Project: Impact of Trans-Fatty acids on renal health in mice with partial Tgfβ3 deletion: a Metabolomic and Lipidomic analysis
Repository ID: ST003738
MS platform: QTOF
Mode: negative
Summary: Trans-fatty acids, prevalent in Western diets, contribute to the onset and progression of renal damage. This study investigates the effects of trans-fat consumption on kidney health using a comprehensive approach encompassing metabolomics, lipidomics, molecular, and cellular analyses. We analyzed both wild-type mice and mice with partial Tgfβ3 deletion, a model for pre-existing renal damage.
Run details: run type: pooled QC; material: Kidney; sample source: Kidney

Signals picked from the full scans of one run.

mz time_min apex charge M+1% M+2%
310.968 35.43 2.1e3 - - -
253.922 35.43 1.6e3 - - -
297.905 35.44 1.2e3 - - -
158.980 35.46 1.5e3 - - -
292.982 35.48 1.4e3 - - -
221.969 35.51 1.7e3 - - -
182.916 35.51 1.2e3 - - -
154.991 35.54 2.8e3 - - -
255.941 35.54 1.3e3 - - -
433.970 35.66 1.1e3 - - -
145.947 35.69 2.2e3 - - -
336.989 35.73 9.9e2 - - -
154.991 35.79 3.0e3 - - -
384.953 35.81 1.0e3 - - -
744.953 35.83 2.9e3 1 19 -
431.003 35.89 1.7e3 - - -
221.967 35.94 1.8e3 - - -
228.992 35.94 1.2e3 - - -
310.986 36.01 1.5e3 - - -
145.946 36.03 2.1e3 - - -
152.995 36.04 1.4e3 - - -
182.918 36.06 1.2e3 - - -
292.986 36.08 1.2e3 - - -
253.923 36.09 1.8e3 - - -
248.963 36.18 1.1e3 - - -
292.981 36.23 1.1e3 - - -
310.985 36.26 1.3e3 - - -
255.946 36.28 1.0e3 - - -
431.998 36.31 1.0e3 - - -
311.963 36.36 1.5e3 - - -
292.983 36.36 1.3e3 - - -
235.925 36.38 2.3e3 - - -
120.940 36.43 1.0e3 - - -
152.994 36.44 1.3e3 - - -
160.894 36.49 1.3e3 - - -
431.977 36.53 1.3e3 - - -
363.926 36.56 1.0e3 - - -
150.981 36.59 1.4e3 - - -
257.009 36.63 1.5e3 - - -
310.986 36.66 1.3e3 - - -
297.902 36.81 1.1e3 - - -
154.991 36.84 2.8e3 - - -
154.991 37.04 2.4e3 - - -
152.995 37.13 1.3e3 - - -
221.970 37.13 1.0e3 - - -
218.885 37.19 1.1e3 - - -
481.973 37.26 1.0e3 - - -
327.969 37.26 1.0e3 - - -
494.970 37.28 1.0e3 - - -
154.991 37.39 2.6e3 - - -
431.977 37.39 1.1e3 - - -
221.974 37.41 1.3e3 - - -
310.986 37.48 1.1e3 - - -
327.965 37.51 1.1e3 - - -
131.951 37.56 9.9e2 - - -
176.951 37.66 1.4e3 - - -
327.969 37.68 1.0e3 - - -
221.972 37.81 1.2e3 - - -
102.934 37.86 1.4e3 - - -
292.983 37.86 1.1e3 - - -
154.991 37.88 2.3e3 - - -
310.987 37.88 1.2e3 - - -
196.970 37.89 1.3e3 - - -
239.908 37.98 1.7e3 - - -
152.994 38.16 1.1e3 - - -
221.975 38.19 1.0e3 - - -
253.921 38.29 2.0e3 - - -
221.970 38.29 1.1e3 - - -
218.885 38.29 1.0e3 - - -
102.934 38.36 1.0e3 - - -
154.991 38.39 2.2e3 - - -
221.973 38.64 1.2e3 - - -
154.991 38.68 2.0e3 - - -
242.943 38.79 1.2e3 - - -
310.986 38.81 1.1e3 - - -
176.950 38.96 1.2e3 - - -
235.925 38.98 2.2e3 - - -
172.867 39.01 1.0e3 - - -
310.985 39.03 1.0e3 - - -
311.963 39.06 1.1e3 - - -
255.943 39.11 1.2e3 - - -
292.981 39.11 1.1e3 - - -
218.885 39.43 1.0e3 - - -
120.939 39.46 9.8e2 - - -
154.991 39.56 1.9e3 - - -
235.925 39.59 1.7e3 - - -
336.862 39.69 1.2e3 - - -
176.950 39.76 1.2e3 - - -
93.035 39.83 2.5e3 - - -
121.030 39.86 3.5e3 - - -
